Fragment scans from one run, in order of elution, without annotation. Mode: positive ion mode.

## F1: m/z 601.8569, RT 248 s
89.0544 101
127.0825 77
133.0833 999
166.0855 94
177.1121 236
179.0956 98
194.0870 79
219.1168 105
221.1277 90
239.1479 108
244.1184 91
254.1520 102
262.1146 97
263.0829 82
265.1634 103
276.1530 149
283.1721 147
287.1170 94
291.1568 120
293.0364 80
305.1965 88
325.0535 79
327.1981 87
337.1061 350
349.1624 84
365.1358 503
366.1449 109
369.1949 93
375.0243 79
391.1808 110
406.7547 79
407.0529 257
464.2564 85
591.3710 102
598.8700 118
601.8571 175

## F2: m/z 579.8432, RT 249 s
89.0521 177
117.0863 75
133.0823 990
144.0713 214
146.0923 116
149.0565 91
155.1074 87
177.1076 448
186.1105 71
188.0966 82
199.1223 81
211.1174 67
221.1380 385
225.0672 65
232.1276 78
243.1534 76
249.1449 70
263.0841 382
265.1572 88
266.1349 116
267.0487 71
267.1525 292
268.1490 93
283.1754 106
287.1427 83
309.1869 78
337.1023 999
338.1020 327
339.1132 88
365.1327 284
366.1383 317
367.1422 144
368.9812 68
390.1584 69
541.2609 73
567.2963 65

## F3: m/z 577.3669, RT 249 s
89.0545 47
117.0840 29
133.0828 99
177.1121 70
178.1053 20
188.0978 22
222.1402 29
233.0754 62
234.0750 25
261.1053 52
263.0877 99
264.0913 37
265.1359 30
283.1696 72
337.1031 295
338.1030 53
365.1329 999
366.1364 260
367.1425 40

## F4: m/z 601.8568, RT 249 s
89.0532 216
90.0587 80
131.0696 63
133.0817 999
144.0719 187
166.0860 68
177.1091 819
178.0987 52
188.0991 160
205.0819 54
221.1360 294
222.1399 91
233.0769 59
239.1407 119
254.1341 67
261.1453 70
263.0886 60
263.1504 67
265.1577 79
283.1720 147
291.1185 53
309.1847 81
327.2050 74
331.1603 60
337.1024 190
346.9787 51
353.2218 81
365.1345 362
366.1455 76
371.2328 57
404.0917 50
407.0498 87
479.2364 62
594.3487 55

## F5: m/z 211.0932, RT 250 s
77.0333 102
78.0316 41
95.0791 54
105.0275 999
105.0643 109
106.0326 125
107.0322 35
107.0831 52
109.0944 43
115.0478 50
129.0646 55
149.0537 183
166.9945 38
199.0424 57

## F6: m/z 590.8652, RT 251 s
89.0537 51
113.0542 51
133.0809 189
149.0580 70
152.0687 62
167.1020 83
177.1088 167
194.1595 56
211.0654 57
221.1357 64
232.1290 50
239.1442 76
241.1447 67
262.1313 78
277.1030 999
278.1023 169
279.1154 125
279.1585 311
283.1692 68
284.1810 52
287.1808 50
297.1093 52
333.2148 57
337.0999 397
338.1083 130
365.1345 483
366.1361 80
367.1432 70
407.0516 53
419.1216 59
427.1303 58
469.7927 52
483.1488 52
509.6091 52
547.3515 57
588.3118 67

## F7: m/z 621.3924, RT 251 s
87.0417 83
89.0545 320
113.0543 84
131.0681 70
133.0827 819
175.0948 93
177.1096 744
181.0487 92
188.0998 132
199.1343 71
221.1352 187
239.1426 74
265.1591 137
276.1542 79
277.1005 999
277.1494 72
278.1061 285
279.1556 79
283.1739 131
305.1321 192
307.1440 98
307.1741 102
308.1497 85
309.1935 148
327.1974 173
337.1033 256
353.2113 86
354.2173 75
364.1682 80
365.1363 304
366.1367 156
522.9749 77
612.8742 104
615.8609 84
619.3232 98
621.3944 141

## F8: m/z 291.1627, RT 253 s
105.0685 24
108.9512 26
124.0451 32
128.9800 22
133.0313 34
139.0554 45
141.0522 26
147.9781 21
157.0698 62
159.0597 24
175.0784 142
176.0783 36
192.0654 36
193.0890 999
194.0907 286
194.1287 27
195.0871 108
196.9749 25
197.0134 26
201.0385 23
209.0659 137
210.0657 27
213.0892 30
215.0240 31
218.1071 21
231.1019 115
232.1087 45
233.0990 28
237.1356 23
255.1446 81
260.1322 26
269.0052 20
273.1538 187
274.1533 84
275.1508 31

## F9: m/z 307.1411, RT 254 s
121.0901 36
135.0774 59
137.0962 49
147.9823 36
149.0089 49
149.0252 51
155.0368 182
160.0825 40
173.0421 76
175.1516 41
177.0363 41
179.0007 75
180.1044 36
187.0770 36
190.0523 50
191.0577 240
197.0073 48
204.0293 57
205.0160 37
209.0660 999
211.0675 75
215.0130 45
216.0203 44
221.0755 36
227.0744 156
228.8528 61
231.0063 44
237.1425 37
247.0832 51
248.9335 38
272.1984 52
285.1488 67
289.1264 36
297.0650 35
303.2132 41
305.1286 40

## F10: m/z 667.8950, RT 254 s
89.0537 322
117.0847 86
133.0831 999
144.0763 84
155.0729 86
155.0994 79
166.0833 141
177.1100 393
188.0979 185
221.1348 245
222.1382 84
232.1296 83
239.1515 111
265.1646 76
279.1551 75
283.1700 238
305.1023 74
309.1893 170
323.1399 112
337.1034 397
351.2141 114
353.0829 129
353.1935 158
354.2025 79
355.2738 76
365.1347 263
366.1404 107
371.2232 146
408.1642 90
464.0491 82
506.1587 85
615.1879 77
633.3425 83
657.3975 81
665.4317 86
667.8877 298

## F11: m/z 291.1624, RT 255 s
81.0689 70
105.0525 47
125.0945 52
134.0234 48
138.9988 54
139.0332 62
140.9154 52
148.0869 70
149.0605 50
153.0094 42
155.0557 43
155.1037 50
159.0951 55
173.0451 71
174.0858 44
175.0766 116
176.0784 96
177.0720 92
191.0541 57
193.0895 999
194.0895 268
195.0505 48
195.0871 302
197.0861 46
209.0662 302
214.0950 49
225.0607 42
227.0753 56
231.1054 143
232.0814 46
237.1230 83
250.0939 77
255.1438 136
256.1279 47
273.1424 42
274.1522 46

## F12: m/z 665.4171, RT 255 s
87.0388 67
89.0571 117
113.0520 69
117.0863 95
133.0817 999
177.1076 623
179.9615 79
201.1094 136
210.1168 110
221.1331 192
233.1118 65
239.1442 116
243.1459 89
265.1602 64
274.1697 68
283.1762 150
309.1910 84
317.7019 97
323.1476 132
327.1982 148
337.0933 178
349.1958 443
351.1147 73
351.1770 139
353.0763 118
353.1553 85
353.1814 71
353.2131 83
379.2875 75
397.2400 74
423.1244 81
449.0802 65
507.2722 66
547.3375 68
657.3649 79
665.4141 144

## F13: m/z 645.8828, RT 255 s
133.0789 92
149.0546 999
155.0936 84
166.0898 115
177.1050 86
181.0428 86
210.1114 100
227.1064 73
249.0735 77
271.1249 73
307.1472 97
315.1090 75
316.1221 75
328.2046 100
332.1512 94
335.1748 106
337.1021 474
365.1322 292
405.1312 73
421.2220 76
427.0586 79
435.1928 88
444.9160 77
447.1818 80
453.0900 81
476.4388 89
485.2334 111
509.5792 88
520.1984 76
562.1962 91
567.2393 89
595.2395 82
630.3604 78
643.2425 375
643.9130 95
644.2552 127

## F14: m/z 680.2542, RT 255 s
243.0964 26
337.1031 483
338.1056 90
365.1348 999
366.1372 201
367.1418 36

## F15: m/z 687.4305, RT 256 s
89.0555 238
124.0781 104
133.0807 999
157.0818 86
161.1271 108
166.0906 116
176.0973 92
177.1103 600
179.1085 90
221.1335 109
232.1258 159
233.0766 281
254.1354 179
311.2073 126
320.1832 87
326.2094 86
337.1059 149
353.2130 140
365.0607 102
365.1434 140
371.1031 271
388.2445 106
397.2453 120
414.7597 86
459.2356 110
459.2724 100
461.0651 124
498.9433 86
529.3164 100
657.3699 95
667.3960 94
679.4102 150
679.4653 89
681.3918 192
685.4017 100
687.4290 180

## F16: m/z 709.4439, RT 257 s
89.0535 27
113.0562 26
132.0700 21
133.0826 254
155.0947 22
168.1019 22
177.1088 123
179.0934 25
188.1046 20
199.1246 56
219.1268 29
221.1367 45
222.1370 50
233.0776 22
283.1774 42
337.0963 38
365.1346 999
365.1882 35
366.1356 207
367.1440 20
386.9138 20
397.2460 20
399.1024 33
406.1931 23
427.8938 21
432.2377 23
453.1436 23
521.0443 23
673.3989 26
679.4569 27
701.9228 23
709.4410 35

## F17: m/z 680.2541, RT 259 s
337.1022 406
338.1041 57
365.1334 999
366.1360 245
367.1402 42

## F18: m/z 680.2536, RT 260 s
337.1026 386
338.1085 72
365.1337 999
366.1366 187
367.1448 37

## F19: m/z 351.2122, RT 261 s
105.0296 91
106.0375 67
107.0445 80
139.0001 53
149.0573 53
160.0455 57
160.9876 87
163.0447 50
164.0346 45
176.1234 41
189.0228 60
195.0721 51
197.0055 48
207.0321 69
209.0606 53
211.0666 41
215.0170 104
217.0736 44
232.8970 53
247.1125 43
248.1361 47
269.0280 43
273.1340 58
277.1366 45
291.1566 66
292.0571 56
293.1266 39
305.1172 66
307.1430 57
333.1583 51
333.2018 162
334.2149 84
349.1919 57
351.2142 999

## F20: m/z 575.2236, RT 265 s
131.0783 21
164.9222 23
197.0144 29
233.0760 52
235.1257 31
237.0207 22
240.1098 21
261.1052 170
262.1128 46
263.1186 37
285.0990 30
337.1038 252
338.1051 94
349.1279 27
365.1332 999
365.1954 35
366.1369 192
367.1334 27
373.1199 26
504.2695 21
546.9717 26
555.3124 20

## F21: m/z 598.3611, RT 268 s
89.0535 80
121.0256 80
133.0838 175
149.0557 99
164.1019 151
176.0767 171
177.1088 217
184.0700 999
188.1024 93
191.0770 109
207.1355 85
237.1045 81
267.1526 153
281.1367 106
282.1214 92
283.1626 91
301.1493 96
304.0369 85
307.1624 86
309.2390 85
329.2479 110
337.1008 95
338.1053 250
366.1281 174
407.0620 95
435.2115 81
444.0714 86
469.0599 102
478.0266 102
479.4262 82
480.5535 106
487.7608 94
490.0809 116
523.2687 86
548.1229 95
596.1945 81

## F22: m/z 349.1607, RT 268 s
95.0790 387
100.0792 421
105.0296 939
107.0453 289
107.0686 310
109.0547 310
117.0652 497
121.0586 306
128.9785 319
130.0591 280
135.1059 366
137.0862 374
144.0495 298
145.1005 463
149.0912 289
153.0894 442
161.0103 302
173.0930 412
185.0091 332
189.9834 349
194.9088 336
197.9987 429
202.0173 544
208.0552 412
209.0680 374
219.0797 340
227.0855 387
242.9834 289
246.1447 302
255.9443 310
265.1052 280
269.0341 336
303.0783 298
333.2012 340
347.1742 387
349.1598 999

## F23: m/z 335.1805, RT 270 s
100.9306 83
101.9770 53
105.0291 746
106.0320 452
107.0171 66
107.0430 55
107.0699 59
108.0176 94
133.0130 101
136.0137 80
137.0285 53
143.0885 91
147.0500 86
149.0579 924
150.0596 803
154.0803 92
158.9000 72
159.0132 74
170.0247 65
172.0749 56
189.0393 71
197.0116 58
202.0084 66
215.0592 55
233.0332 54
240.0713 54
249.1397 55
251.0489 61
252.9929 51
262.1706 78
274.1422 55
279.1571 74
297.2341 57
333.1637 57
333.2438 80
335.1823 999

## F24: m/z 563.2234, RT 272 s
107.0488 31
127.1030 37
137.0182 39
164.9134 30
181.0820 26
201.1182 39
233.0746 88
234.0819 29
237.1592 34
239.0786 30
240.1087 31
247.0918 56
249.1049 85
249.1432 39
250.1170 26
251.1273 142
251.1605 53
262.8926 29
264.0798 33
275.1187 27
288.9124 36
291.0301 28
298.0477 36
318.1204 26
335.1817 40
337.1024 999
338.1042 253
342.9667 45
348.1118 38
349.1955 31
353.1407 26
379.0276 28
387.8956 34
399.1470 30
427.1045 28
554.2865 39

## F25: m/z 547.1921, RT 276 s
233.0748 128
337.1023 999
338.1043 196
339.1042 30

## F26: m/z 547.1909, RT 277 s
233.0750 166
337.1014 999
338.1065 209

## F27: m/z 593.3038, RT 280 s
111.0767 92
114.0245 101
121.0612 68
174.0049 108
184.0650 97
193.0860 102
233.1115 113
234.0755 152
265.1427 80
279.1545 93
283.1574 89
303.0769 105
308.9969 92
310.1761 72
319.1405 110
331.1743 108
337.1021 366
338.0990 90
353.1887 120
357.0956 89
363.1642 72
365.1341 999
365.2694 97
365.3823 70
366.1463 312
367.0561 76
367.1350 67
371.0926 66
373.1964 77
382.0466 74
391.0627 66
411.2254 70
420.1303 75
435.2044 78
478.7838 145
591.3036 130

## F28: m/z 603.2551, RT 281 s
261.1072 192
262.1134 21
365.1336 999
366.1365 235

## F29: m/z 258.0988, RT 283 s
87.0403 27
105.0287 999
106.0319 142
119.0771 23
142.0590 23
163.0725 284
164.0770 71
183.0478 22
183.0990 22
197.0081 104
200.9807 20
202.0129 42
215.0209 120

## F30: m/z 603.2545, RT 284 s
176.0570 21
261.1060 110
262.1128 22
263.1128 28
265.1326 20
289.1344 48
291.1502 26
337.1075 34
365.1345 999
366.1350 229
393.0508 22
419.7237 20

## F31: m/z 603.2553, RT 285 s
261.1070 265
365.1330 999
366.1376 198

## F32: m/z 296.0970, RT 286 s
93.0649 91
105.0295 999
120.0793 77
130.9990 61
132.0509 89
133.0953 82
140.0297 63
142.1256 64
149.0549 82
149.0979 87
159.1087 81
160.9929 272
161.0569 77
163.0707 292
165.0918 81
165.1285 65
171.0383 87
173.0474 59
175.0813 58
179.0000 169
179.0685 62
191.0182 74
193.1236 59
197.0073 228
209.1525 67
211.0200 73
215.0184 852
218.9054 88
225.0398 73
237.1413 66
238.1483 59
245.1168 77
268.1220 68
278.1322 79
285.0737 63
286.0789 64

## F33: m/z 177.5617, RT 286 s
91.0468 54
97.9891 79
105.0296 999
105.0880 53
106.0344 84
107.0438 60
112.9844 49
116.9846 84
119.0445 72
121.0260 68
130.9943 63
133.0133 181
148.9986 71
151.0240 222
167.0184 62
169.0335 123
173.0453 161

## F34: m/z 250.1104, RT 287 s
99.0258 90
105.0286 557
106.0370 26
115.0168 30
117.0360 52
118.0339 43
120.0357 29
133.0290 66
135.0300 89
135.0466 163
136.0482 67
137.0388 32
145.0101 34
163.0234 74
163.0723 83
173.0151 64
181.0327 295
182.0348 74
183.0293 36
191.0703 55
193.0944 32
197.0226 27
199.0416 999
200.0427 223
201.0388 166
202.0506 41
203.0502 84
204.0513 43
205.0506 45
215.0599 29
221.0610 286
222.0644 79
223.0613 34
239.0736 604
240.0786 154
241.0704 111

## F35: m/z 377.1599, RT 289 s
105.0292 279
131.0010 32
149.0547 51
160.9861 62
163.0688 61
178.9991 56
191.0567 22
197.0115 101
209.0627 48
215.0188 370
219.0117 27
233.0262 48
237.0419 24
249.0990 102
250.1020 32
255.0508 50
258.0980 999
259.0967 21
260.0948 21
267.1086 30
277.0772 62
279.1060 24
295.0826 201
296.0853 24
313.0942 281
314.0974 74
321.2021 20

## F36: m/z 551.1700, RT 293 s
160.9869 109
164.0719 32
178.9996 102
191.0527 33
197.0081 262
209.0150 37
215.0181 579
216.0227 78
233.0289 56
237.0437 85
238.0364 68
241.0717 35
255.0470 78
261.1039 81
262.1021 41
277.0741 145
278.0703 42
295.0812 778
295.1382 37
296.0843 117
310.0992 79
311.1453 34
313.0503 170
313.0928 999
314.0979 241
315.0480 139
331.0606 668
332.0611 63
333.0592 198
334.0591 43
399.1095 64
400.1057 46
417.1249 54
418.1204 41
515.1898 139
516.1925 44

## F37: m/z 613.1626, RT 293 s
215.0221 24
240.0740 29
253.0011 69
261.1106 140
271.0188 107
277.0689 50
278.0784 26
289.0218 75
291.0562 20
295.0857 56
313.0903 68
315.0840 36
329.0825 25
331.0713 21
334.0137 22
355.0512 22
375.0410 382
375.1721 21
376.0443 86
377.0264 22
377.1839 52
393.0510 999
393.1290 25
394.0541 246
395.0686 56
451.1941 20
455.1097 22
457.0928 26
472.9814 21

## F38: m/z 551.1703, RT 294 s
155.1037 42
160.9867 64
171.0327 46
178.9999 66
189.0364 44
197.0083 289
199.0913 35
215.0207 721
233.0298 131
234.0788 51
237.0416 45
255.0520 110
261.1031 112
265.1114 35
277.0744 189
295.0825 750
295.1677 72
296.0865 83
307.0954 45
310.0734 79
311.1411 44
313.0496 215
313.0946 999
313.1422 84
314.0508 69
314.0977 147
315.0452 106
316.0478 47
331.0612 569
332.0638 162
333.0556 169
399.1099 35
417.1176 42
472.1086 36
515.1978 76
531.3092 48

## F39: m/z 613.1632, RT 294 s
133.0807 32
149.0610 45
150.1311 35
153.0934 34
163.0702 43
167.0710 37
172.9415 34
174.0475 50
208.0758 47
215.0169 59
253.0053 50
261.0994 67
265.1021 36
271.0154 135
277.0720 79
277.9656 39
278.1330 50
289.0202 31
313.0926 114
329.0867 68
337.0403 33
371.1909 36
373.0659 71
373.1572 52
375.0392 344
375.1774 116
376.0446 53
377.0394 53
377.0892 33
377.1949 73
391.0812 32
393.0515 999
394.0519 212
395.0512 104
473.4428 44
512.3027 32

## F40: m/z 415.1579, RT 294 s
105.0271 96
149.0576 131
153.0851 96
163.0713 230
172.1280 92
179.0295 138
179.1002 93
197.0774 90
211.1292 106
215.0195 199
243.0648 99
248.0660 90
258.0903 118
261.1020 141
261.1252 98
263.0792 100
269.1091 90
277.0706 222
279.1038 184
285.0568 259
294.1476 128
295.0762 263
296.0974 999
298.6772 100
313.0914 170
313.1896 90
333.0562 91
353.2186 131
359.2383 98
365.1118 148
367.1857 105
383.2063 105
387.2057 213
397.1853 112
399.1198 91
413.2538 90

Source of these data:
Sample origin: Homo sapiens
Mass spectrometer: maXis
Study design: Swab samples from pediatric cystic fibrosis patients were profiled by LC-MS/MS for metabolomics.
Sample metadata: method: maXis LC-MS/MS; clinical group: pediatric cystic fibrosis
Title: Pediatric CF samples
